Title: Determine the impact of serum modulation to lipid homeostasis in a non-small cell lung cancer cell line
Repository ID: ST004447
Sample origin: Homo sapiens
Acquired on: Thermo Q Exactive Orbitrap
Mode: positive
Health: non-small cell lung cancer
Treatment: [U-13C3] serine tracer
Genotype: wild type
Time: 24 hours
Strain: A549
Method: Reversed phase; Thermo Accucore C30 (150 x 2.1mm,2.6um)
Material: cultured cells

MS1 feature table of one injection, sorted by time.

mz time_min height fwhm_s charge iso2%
910.784 23.86 6.7e5 6 1 -
523.471 23.86 4.6e5 9 1 -
1203.833 23.87 4.0e5 7 2 -
979.844 23.87 3.7e5 10 1 -
1314.312 23.87 1.1e5 66 - -
510.478 23.87 9.7e4 27 - -
917.756 23.87 8.1e4 15 - -
971.745 23.88 3.4e5 8 - -
817.667 23.88 2.3e5 6 1 -
630.331 23.88 1.7e5 240 - -
512.416 23.88 1.5e5 712 - -
930.832 23.88 1.1e5 5 - -
788.573 23.88 1.1e5 161 - -
670.241 23.88 1.0e5 303 - -
516.291 23.88 9.6e4 59 - -
892.541 23.88 8.9e4 14 - -
253.194 23.88 8.9e4 19 - -
1203.332 23.89 6.5e5 9 1 66
1202.833 23.89 2.4e5 6 - -
854.758 23.89 2.4e5 6 1 -
373.098 23.89 1.8e5 894 - -
910.256 23.89 1.1e5 60 - -
601.519 23.89 1.1e5 10 - -
983.824 23.89 8.9e4 4 - -
551.503 23.89 3.7e5 10 1 -
852.792 23.89 1.4e5 4 - -
880.774 23.91 2.8e5 12 1 31
1014.844 23.91 9.1e4 6 - -
1007.802 23.91 9.0e4 20 - -
982.821 23.92 1.1e5 6 - -
1004.857 23.93 2.5e5 16 - -
1008.807 23.94 8.4e4 6 - -
572.307 23.94 8.3e4 31 - -
852.784 23.95 9.4e4 4 - -
549.415 23.95 9.0e4 27 - -
329.211 23.96 1.2e5 228 - -
551.483 23.98 8.8e4 37 - -
921.730 24.02 1.4e5 19 1 -
958.820 24.02 1.0e5 6 1 -
907.763 24.04 1.2e5 28 - -
1239.342 24.04 1.1e5 6 2 -
658.613 24.05 8.7e4 6 - -
630.622 24.05 8.4e4 6 - -
815.710 24.06 1.2e5 9 1 -
594.550 24.07 2.1e5 7 1 -
453.238 24.07 9.0e4 17 - -
892.826 24.08 3.2e5 8 - -
914.761 24.08 3.0e5 6 1 -
983.793 24.08 1.1e5 8 - -
938.815 24.09 7.2e5 23 1 22
1054.878 24.09 2.5e5 9 1 38
891.810 24.10 1.0e5 3 - -
943.770 24.10 9.1e4 17 1 -
754.728 24.10 8.9e4 8 - -
337.074 24.10 8.7e4 14 - -
908.235 24.11 1.3e5 15 - -
890.809 24.13 4.8e5 13 1 -
1028.863 24.13 4.5e5 16 1 -
883.715 24.13 1.5e5 9 1 -
470.259 24.13 1.2e5 923 - -
644.492 24.13 8.6e4 20 - -
1003.850 24.14 5.6e5 24 - -
1354.369 24.14 1.0e5 18 - -
992.854 24.14 9.1e4 6 - -
959.793 24.14 8.7e4 4 - -
845.750 24.14 8.5e4 6 - -
867.741 24.15 6.3e5 9 1 19
568.533 24.15 6.0e5 6 1 -
556.534 24.15 2.6e5 10 1 -
360.362 24.15 1.1e5 869 - -
882.790 24.16 1.9e5 12 1 -
947.745 24.16 1.9e5 9 1 -
871.836 24.16 1.5e5 10 - -
563.503 24.16 1.2e5 9 - -
984.834 24.16 1.0e5 6 - -
975.894 24.16 9.3e4 3 - -
971.745 24.17 4.7e5 8 1 -
856.774 24.17 1.4e5 8 1 -
990.847 24.18 2.7e5 14 1 -
947.879 24.18 2.2e5 8 1 -
940.777 24.18 1.9e5 6 1 -
1276.851 24.18 3.1e5 6 2 -
918.841 24.18 2.5e5 6 - -
620.565 24.18 1.2e5 5 - -
605.550 24.18 9.8e4 8 - -
763.414 24.18 9.6e4 102 - -
841.726 24.19 4.3e5 6 1 24
338.180 24.19 2.3e5 926 - -
857.699 24.19 1.4e5 8 - -
1281.348 24.19 1.1e5 8 - -
652.186 24.19 1.0e5 46 - -
369.428 24.19 8.7e4 42 - -
956.851 24.19 8.6e4 4 - -
892.540 24.19 8.5e4 10 - -
712.602 24.20 1.5e5 6 1 -
806.759 24.20 9.9e4 17 - -
685.435 24.20 8.5e4 29 - -
579.534 24.21 8.9e4 6 - -
1058.294 24.21 8.2e4 19 - -
945.729 24.22 3.6e5 6 1 -
982.821 24.22 1.6e5 5 1 -
958.821 24.22 1.5e5 5 1 -
922.733 24.22 9.4e4 6 - -
964.831 24.23 5.3e5 23 1 -
537.488 24.23 9.9e4 4 - -
446.119 24.23 9.5e4 24 - -
905.756 24.24 5.4e5 29 1 -
815.710 24.24 2.1e5 7 1 -
780.743 24.24 1.8e5 9 1 -
1080.893 24.24 1.7e5 6 1 -
866.811 24.25 6.2e5 6 - -
888.746 24.25 5.0e5 7 1 19
594.550 24.25 3.8e5 6 1 -
896.851 24.25 3.8e5 6 1 -
906.791 24.25 1.6e5 7 1 -
908.805 24.25 9.3e4 11 - -
1056.885 24.26 8.8e4 7 - -
716.618 24.30 2.1e5 7 1 -
754.728 24.30 1.3e5 5 - -
303.143 24.31 3.2e5 933 - -
399.250 24.32 1.4e5 256 - -
542.390 24.32 9.2e4 121 - -
384.193 24.32 8.9e4 15 - -
322.176 24.32 8.6e4 5 - -
880.774 24.33 1.2e5 7 1 -
721.576 24.33 9.8e4 40 - -
1313.862 24.35 2.3e5 5 2 -
393.297 24.35 8.6e4 33 - -
1009.818 24.37 2.0e5 13 1 -
219.195 24.37 1.5e5 28 - -
411.093 24.37 1.0e5 36 - -
708.510 24.37 8.7e4 31 - -
337.074 24.37 8.2e4 17 - -
945.788 24.39 8.7e4 8 - -
919.772 24.42 1.3e5 7 1 -
518.497 24.42 8.2e4 38 - -
973.760 24.43 2.0e5 10 - -
999.778 24.43 1.0e5 10 1 -
932.775 24.44 3.4e5 12 - -
985.809 24.44 9.4e4 9 - -
956.845 24.44 8.5e4 5 - -
483.459 24.44 8.1e4 22 - -
957.787 24.45 6.3e5 13 1 -
923.745 24.45 6.1e5 8 1 25
931.851 24.45 4.8e5 6 1 -
943.843 24.45 8.9e4 8 - -
974.764 24.46 1.3e5 9 - -
907.845 24.47 1.6e5 8 - -
365.105 24.47 1.1e5 417 - -
924.268 24.47 1.0e5 65 - -
425.310 24.47 9.3e4 223 - -
304.248 24.47 8.9e4 43 - -
253.195 24.47 8.6e4 19 - -
542.390 24.47 8.3e4 4 - -
1016.853 24.48 2.6e5 7 - -
966.734 24.48 1.2e5 7 - -
1041.865 24.48 1.1e5 8 1 -
516.292 24.48 9.9e4 131 - -
587.273 24.48 2.0e5 927 - -
917.826 24.48 1.9e5 8 1 -
906.758 24.48 1.7e5 8 - -
959.794 24.48 1.6e5 10 - -
1378.326 24.48 1.1e5 19 - -
934.821 24.49 1.8e5 9 1 -
960.893 24.49 1.4e5 7 - -
313.273 24.49 1.0e5 4 - -
613.163 24.49 9.1e4 23 - -
906.836 24.50 4.3e5 7 - -
1015.849 24.50 3.4e5 8 - -
630.191 24.50 1.9e5 729 1 -
984.836 24.50 1.9e5 7 1 -
848.630 24.50 1.7e5 52 - -
764.572 24.50 1.4e5 13 - -
1314.313 24.50 1.1e5 95 - -
1017.858 24.50 1.0e5 5 - -
906.672 24.50 9.6e4 9 - -
852.248 24.50 9.4e4 27 - -
760.462 24.50 8.9e4 49 - -
790.588 24.51 2.9e5 450 - -
776.231 24.51 2.1e5 71 - -
1010.893 24.51 2.0e5 6 - -
939.713 24.51 1.7e5 9 1 -
960.835 24.51 1.2e5 5 - -
465.216 24.51 1.1e5 463 - -
896.296 24.51 9.4e4 76 - -
948.747 24.51 9.0e4 12 - -
438.305 24.51 8.3e4 5 - -
1350.372 24.52 2.0e5 10 2 -
304.299 24.52 1.1e5 15 - -
1058.293 24.52 1.0e5 11 - -
935.881 24.52 9.4e4 6 - -
786.600 24.52 8.7e4 17 - -
1250.298 24.52 8.2e4 6 - -
249.184 24.52 8.1e4 36 - -
966.847 24.53 3.3e5 16 1 -
913.760 24.53 2.1e5 9 1 -
596.222 24.53 1.7e5 942 - -
972.247 24.53 1.4e5 26 - -
1007.877 24.53 1.3e5 19 - -
600.467 24.53 1.3e5 230 - -
932.860 24.53 1.2e5 9 - -
848.515 24.53 1.1e5 93 - -
1132.312 24.53 9.8e4 12 - -
482.153 24.53 8.9e4 581 - -
441.324 24.53 8.2e4 6 - -
605.550 24.54 2.2e5 11 1 -
998.892 24.54 1.3e5 3 - -
888.443 24.54 1.2e5 24 - -
443.340 24.54 1.2e5 923 - -
961.896 24.54 1.0e5 5 - -
497.258 24.54 1.0e5 96 - -
881.825 24.54 9.9e4 8 - -
998.287 24.54 9.1e4 10 - -
984.274 24.54 9.0e4 42 - -
892.540 24.54 9.0e4 31 - -
788.479 24.54 8.4e4 5 - -
628.194 24.55 5.6e5 950 1 -
1030.877 24.55 4.3e5 12 1 -
730.582 24.55 3.9e5 5 1 -
964.829 24.55 3.1e5 9 - -
984.877 24.55 3.0e5 6 1 -
356.068 24.55 1.7e5 197 - -
934.878 24.55 1.2e5 7 - -
644.493 24.55 1.1e5 49 - -
491.373 24.55 1.0e5 9 - -
556.297 24.55 9.8e4 153 - -
686.181 24.55 9.7e4 11 - -
940.831 24.56 6.6e5 19 1 21
989.833 24.56 3.5e5 7 1 -
913.696 24.56 1.9e5 7 1 -
733.548 24.56 1.6e5 16 - -
575.501 24.56 1.4e5 9 - -
324.237 24.56 1.1e5 295 - -
1164.286 24.56 1.1e5 39 - -
718.383 24.56 8.4e4 7 - -
716.617 24.57 2.9e5 7 1 -
777.232 24.57 1.5e5 27 - -
450.233 24.57 1.2e5 310 - -
588.316 24.57 1.2e5 485 - -
999.775 24.57 1.1e5 8 1 -
299.164 24.57 8.3e4 19 - -
549.486 24.58 2.2e5 8 - -
804.488 24.58 1.1e5 23 - -
925.269 24.58 1.0e5 21 - -
615.449 24.58 9.6e4 118 - -
829.801 24.59 2.6e5 6 1 -
856.774 24.59 2.0e5 6 1 -
499.366 24.59 1.1e5 255 - -
424.363 24.59 1.1e5 665 - -
983.802 24.60 3.9e5 8 1 31
963.819 24.61 1.3e5 6 - -
791.591 24.61 1.3e5 86 - -
887.744 24.62 2.8e5 6 1 -
992.863 24.62 1.7e5 26 - -
604.348 24.62 1.3e5 730 - -
845.700 24.63 5.0e5 7 1 17
958.862 24.63 2.7e5 6 1 -
579.534 24.63 2.2e5 9 1 -
446.119 24.63 8.4e4 41 - -
1391.378 24.64 2.6e5 7 - -
523.471 24.64 1.3e5 9 - -
973.760 24.64 1.1e5 8 1 -
537.524 24.64 1.0e5 5 - -
1389.878 24.65 6.5e5 6 1 26
903.721 24.65 8.9e4 3 - -
957.787 24.66 4.0e5 7 1 -
1387.880 24.66 2.3e5 6 2 -
549.416 24.66 8.5e4 28 - -
993.865 24.67 1.0e5 32 - -
290.159 24.67 9.1e4 593 - -
832.775 24.67 8.4e4 9 - -
708.510 24.67 8.3e4 19 - -
1388.879 24.68 4.9e5 7 2 -
1390.378 24.68 4.8e5 6 - -
716.635 24.68 8.4e4 3 - -
693.557 24.69 3.2e5 7 1 -
1392.379 24.69 1.3e5 5 - -
694.327 24.69 1.0e5 127 - -
1056.894 24.70 1.6e5 16 1 -
714.618 24.70 1.6e5 9 - -
322.176 24.74 8.4e4 4 - -
949.762 24.76 9.9e4 11 - -
933.788 24.78 4.3e5 8 1 19
921.788 24.79 1.6e5 9 1 -
393.297 24.80 8.5e4 69 - -
1009.819 24.82 8.9e4 8 - -
1005.867 24.84 4.7e5 12 - -
910.822 24.85 5.8e5 8 1 22
915.777 24.86 1.4e5 9 1 -
911.747 24.86 1.1e5 10 - -
946.873 24.86 9.4e4 7 - -
624.570 24.88 1.1e5 6 - -
895.772 24.89 4.7e5 9 1 20
912.750 24.89 9.4e4 8 - -
619.615 24.90 5.2e5 6 1 -
376.395 24.90 4.5e5 6 1 -
919.849 24.90 1.1e5 17 - -
1322.158 24.90 9.7e4 5 - -
896.296 24.90 8.1e4 11 - -
1316.198 24.91 3.7e5 6 1 -
858.790 24.91 1.5e5 7 - -
889.762 24.91 1.2e5 8 - -
358.367 24.91 1.1e5 311 - -
984.805 24.91 1.1e5 11 - -
869.832 24.91 8.1e4 4 - -
884.806 24.92 6.8e5 7 1 22
893.829 24.92 1.6e5 10 - -
985.818 24.92 1.4e5 29 1 -
591.533 24.92 9.5e4 9 - -
853.667 24.93 1.3e5 6 1 -
848.712 24.93 1.1e5 5 1 -
1321.155 24.93 8.9e4 4 - -
697.591 24.94 1.7e5 7 1 -
777.531 24.94 1.0e5 7 - -
836.799 24.94 9.1e4 18 - -
650.586 24.94 8.8e4 6 - -
538.287 24.94 8.1e4 59 - -
869.756 24.95 4.9e5 8 1 18
983.803 24.95 1.4e5 10 - -
839.747 24.95 1.2e5 11 - -
885.729 24.95 1.0e5 9 - -
755.644 24.95 8.8e4 5 - -
1034.926 24.95 8.8e4 4 1 -
266.159 24.96 2.8e5 968 - -
1377.064 24.96 8.5e4 7 - -
566.572 24.97 9.0e4 44 - -
834.791 24.98 4.8e5 18 1 -
959.802 24.98 2.7e5 9 1 25
936.837 24.99 1.7e5 9 1 -
563.542 24.99 8.2e4 9 - -
523.452 24.99 8.2e4 26 - -
460.275 24.99 8.1e4 22 - -
843.741 25.00 1.9e5 7 1 -
957.787 25.00 1.3e5 6 1 -
813.731 25.04 1.3e5 13 1 -
808.775 25.06 5.8e5 13 1 16
861.810 25.09 8.2e4 16 - -
782.759 25.11 3.5e5 7 1 -
537.525 25.12 8.9e4 9 - -
520.395 25.12 8.8e4 19 - -
579.515 25.12 8.5e4 40 - -
968.863 25.13 1.9e5 13 1 29
944.858 25.15 1.1e5 24 - -
935.803 25.16 5.3e5 13 1 21
952.780 25.16 1.3e5 15 - -
682.486 25.16 8.8e4 132 - -
959.880 25.17 1.3e5 16 - -
942.848 25.18 4.9e5 10 1 -
329.156 25.18 8.3e4 38 - -
613.163 25.18 8.2e4 22 - -
1058.909 25.19 1.6e5 27 1 -
303.195 25.19 8.3e4 44 - -
1011.835 25.20 1.1e5 13 1 -
951.777 25.21 1.6e5 10 - -
1019.881 25.21 8.7e4 8 - -
669.558 25.22 1.4e5 9 1 -
322.174 25.23 1.4e5 87 - -
631.565 25.23 1.4e5 10 1 -
992.863 25.23 8.6e4 6 - -
1206.331 25.25 9.3e4 52 - -
928.832 25.26 6.7e5 8 - -
958.872 25.26 2.4e5 31 - -
603.534 25.26 2.2e5 8 1 -
1043.881 25.26 1.8e5 8 - -
933.786 25.26 8.9e4 7 1 -
933.866 25.27 6.2e5 9 1 -
1032.894 25.27 4.1e5 21 1 30
984.274 25.27 9.5e4 27 - -
445.120 25.28 3.0e5 918 - -
638.587 25.28 1.5e5 10 1 -
572.307 25.29 1.1e5 131 - -
763.415 25.29 9.1e4 55 - -
906.673 25.29 8.3e4 59 - -
728.633 25.30 1.7e5 7 1 -
1044.886 25.30 1.1e5 10 - -
694.328 25.31 9.2e4 411 - -
1132.313 25.31 8.9e4 72 - -
390.110 25.31 8.3e4 17 - -
718.650 25.32 2.3e5 5 1 -
994.878 25.32 1.1e5 20 - -
1363.201 25.33 3.2e5 5 1 45
1017.864 25.33 2.6e5 8 1 -
711.547 25.33 2.4e5 7 1 -
919.841 25.33 1.1e5 7 - -
968.749 25.33 9.8e4 5 - -
1012.909 25.34 1.7e5 7 1 -
371.357 25.34 1.5e5 9 - -
962.912 25.34 9.0e4 6 - -
941.732 25.34 9.0e4 6 - -
577.518 25.35 4.4e5 9 1 -
908.850 25.35 2.4e5 11 - -
848.805 25.35 1.1e5 9 1 -
836.238 25.35 9.1e4 14 - -
937.840 25.36 2.2e5 6 - -
693.627 25.36 2.1e5 8 - -
913.839 25.37 1.4e5 9 - -
267.089 25.37 8.1e4 22 - -
579.534 25.38 7.2e5 9 1 -
623.310 25.38 2.4e5 971 - -
537.165 25.38 1.2e5 173 - -
